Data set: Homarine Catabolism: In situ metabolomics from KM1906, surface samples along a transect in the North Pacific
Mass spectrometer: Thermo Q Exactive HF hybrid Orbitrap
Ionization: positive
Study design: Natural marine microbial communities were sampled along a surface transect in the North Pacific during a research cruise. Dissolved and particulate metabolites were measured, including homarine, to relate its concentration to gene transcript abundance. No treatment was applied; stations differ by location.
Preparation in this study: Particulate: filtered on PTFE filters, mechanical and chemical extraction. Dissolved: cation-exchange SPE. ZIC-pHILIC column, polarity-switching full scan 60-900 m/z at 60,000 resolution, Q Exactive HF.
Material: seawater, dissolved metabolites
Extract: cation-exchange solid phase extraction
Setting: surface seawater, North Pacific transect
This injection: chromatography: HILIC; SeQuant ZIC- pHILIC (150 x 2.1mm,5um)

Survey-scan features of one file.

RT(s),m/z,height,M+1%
140,225.207,1.4e5,-
141,89.108,2.8e5,-
141,359.243,1.8e5,-
143,72.081,6.8e5,-
145,314.185,2.2e5,-
147,128.954,2.2e5,-
148,89.071,4.8e5,4
149,144.982,2.9e5,6
153,138.055,3.1e5,-
154,146.060,1.5e6,12
158,147.055,6.6e5,-
164,97.040,9.0e5,5
165,96.045,2.5e6,6
168,69.045,1.3e5,-
174,130.086,6.0e5,-
179,139.123,5.0e5,-
179,175.039,1.7e5,-
191,112.062,1.5e5,-
198,122.024,2.9e5,10
201,140.034,4.5e5,-
201,120.056,1.5e5,-
203,75.100,1.9e5,-
208,341.103,5.0e5,-
212,296.045,2.9e6,-
212,131.118,2.4e5,-
215,98.060,2.1e5,-
217,117.074,2.1e5,-
218,75.056,1.9e5,-
220,121.040,2.4e5,-
220,297.049,1.4e5,-
221,116.071,4.7e6,-
221,139.050,1.9e5,9
224,117.074,2.6e5,-
225,98.060,2.4e5,-
226,100.076,2.3e5,-
227,124.039,5.3e6,-
230,125.043,4.7e5,-
231,110.060,1.8e5,9
232,97.040,1.7e5,-
239,100.076,2.0e5,-
257,190.050,7.1e5,14
258,100.076,2.0e5,-
262,269.035,2.7e5,-
267,383.153,2.4e5,19
271,114.111,1.6e5,-
277,85.051,5.0e5,4
277,98.051,1.4e5,-
281,163.050,4.3e5,-
282,98.051,1.9e5,-
283,112.062,3.2e5,-
283,116.107,2.8e5,-
283,100.076,2.4e5,-
283,95.061,1.3e5,-
289,96.045,9.9e6,8
289,132.102,3.5e5,-
289,107.967,1.6e5,-
289,102.059,1.6e5,-
289,324.077,1.5e5,-
289,97.042,1.3e5,-
290,136.062,2.3e5,7
293,92.037,7.7e5,-
297,75.100,2.0e5,-
298,107.967,1.9e5,-
299,132.102,3.4e5,-
299,125.071,2.3e5,-
307,132.102,3.5e5,-
309,114.066,3.1e5,-
309,135.096,1.3e5,-
314,135.096,1.6e5,-
315,181.102,3.2e5,8
317,131.118,2.3e5,11
317,136.994,1.9e5,-
321,97.084,2.4e5,-
321,135.097,1.8e5,-
322,132.102,3.8e5,-
326,136.051,1.7e5,-
327,72.081,5.4e5,-
327,118.086,5.2e5,-
327,87.092,2.8e5,-
327,84.064,1.7e5,-
327,182.165,1.6e5,-
329,97.084,4.4e5,-
329,140.068,1.8e5,-
333,97.084,4.2e5,-
336,339.264,2.8e5,-
337,265.003,2.2e5,-
339,98.097,1.3e5,-
340,132.102,4.3e5,-
341,141.074,6.4e7,5
341,142.080,1.9e7,8
341,138.055,6.2e6,7
341,97.084,5.0e5,-
341,199.127,2.6e5,-
341,140.068,2.4e5,-
342,127.050,1.9e5,-
342,98.091,1.8e5,-
345,92.037,7.4e5,-
345,174.136,2.4e5,12
345,272.970,1.8e5,-
347,97.084,3.8e5,-
354,207.124,3.9e5,-
354,100.076,1.8e5,-
357,61.040,1.4e6,-
357,163.050,1.8e5,-
362,83.061,3.3e6,-
362,72.081,4.8e5,-
370,130.159,1.5e5,-
378,247.166,1.0e6,16
379,128.954,1.6e5,-
391,125.071,2.6e5,-
398,137.046,1.5e5,7
401,139.050,2.8e5,-
402,245.981,1.3e5,-
403,287.007,1.3e5,13
408,144.102,1.2e5,10
411,225.207,1.4e5,15
415,131.118,2.1e5,-
416,76.076,6.2e6,3
416,132.102,5.2e5,-
418,127.073,1.9e5,-
424,112.051,5.0e5,6
424,233.089,1.5e5,-
425,117.049,5.7e6,-
425,139.030,2.1e5,-
425,116.051,1.5e5,-
426,62.061,6.1e5,-
427,92.037,6.5e5,-
427,84.064,1.4e5,-
429,87.092,2.7e5,-
431,114.111,1.4e5,-
435,84.064,1.9e5,-
436,118.420,1.5e5,-
436,100.076,2.3e5,-
437,97.084,4.2e5,-
438,92.037,7.1e5,-
439,75.100,2.1e5,-
440,72.081,5.6e5,-
440,70.066,4.2e5,-
440,118.154,1.9e5,-
440,119.992,1.4e5,-
440,118.018,1.3e5,-
441,181.011,5.5e7,3
441,180.008,1.0e6,-
441,124.087,6.3e5,-
441,96.081,3.7e5,-
442,118.065,1.7e6,-
442,95.061,1.4e5,-
443,139.123,5.7e5,-
444,171.113,9.8e5,-
444,183.015,2.0e5,-
445,218.970,2.2e5,-
446,80.050,1.2e5,-
447,141.113,1.6e5,-
448,119.083,1.0e6,-
448,133.099,5.5e5,-
448,117.754,3.0e5,-
448,118.420,2.9e5,-
448,391.284,1.9e5,-
448,227.274,1.2e5,-
450,123.097,4.1e5,-
450,87.094,2.3e5,-
450,146.081,1.5e5,-
450,123.103,1.2e5,-
451,118.086,2.7e8,6
451,176.139,7.5e5,-
451,190.050,2.9e5,-
451,97.084,2.7e5,-
451,235.165,1.3e5,-
452,124.100,1.3e7,-
452,339.345,1.4e5,-
454,118.420,2.1e5,-
454,118.020,1.4e5,-
455,141.066,1.7e5,-
459,86.061,2.3e5,-
460,199.084,1.6e5,-
460,128.071,1.3e5,-
461,140.034,6.1e5,9
464,139.143,2.3e5,9
465,88.076,6.8e5,-
468,128.954,2.9e5,-
472,96.081,3.1e5,-
472,191.089,1.7e5,13
473,158.154,1.3e5,-
474,208.116,2.0e5,-
480,138.055,1.2e6,8
484,190.107,6.1e5,-
485,163.050,2.8e5,15
486,190.050,3.4e5,17
486,124.897,2.2e5,-
491,141.074,7.4e5,-
491,181.011,7.1e5,-
491,124.100,2.0e5,-
491,76.076,1.7e5,-
491,73.077,1.7e5,-
491,98.072,1.7e5,-
492,167.154,1.3e5,-
494,126.895,2.2e5,-
494,131.118,1.2e5,-
496,100.076,1.6e5,8
499,143.081,1.3e5,-
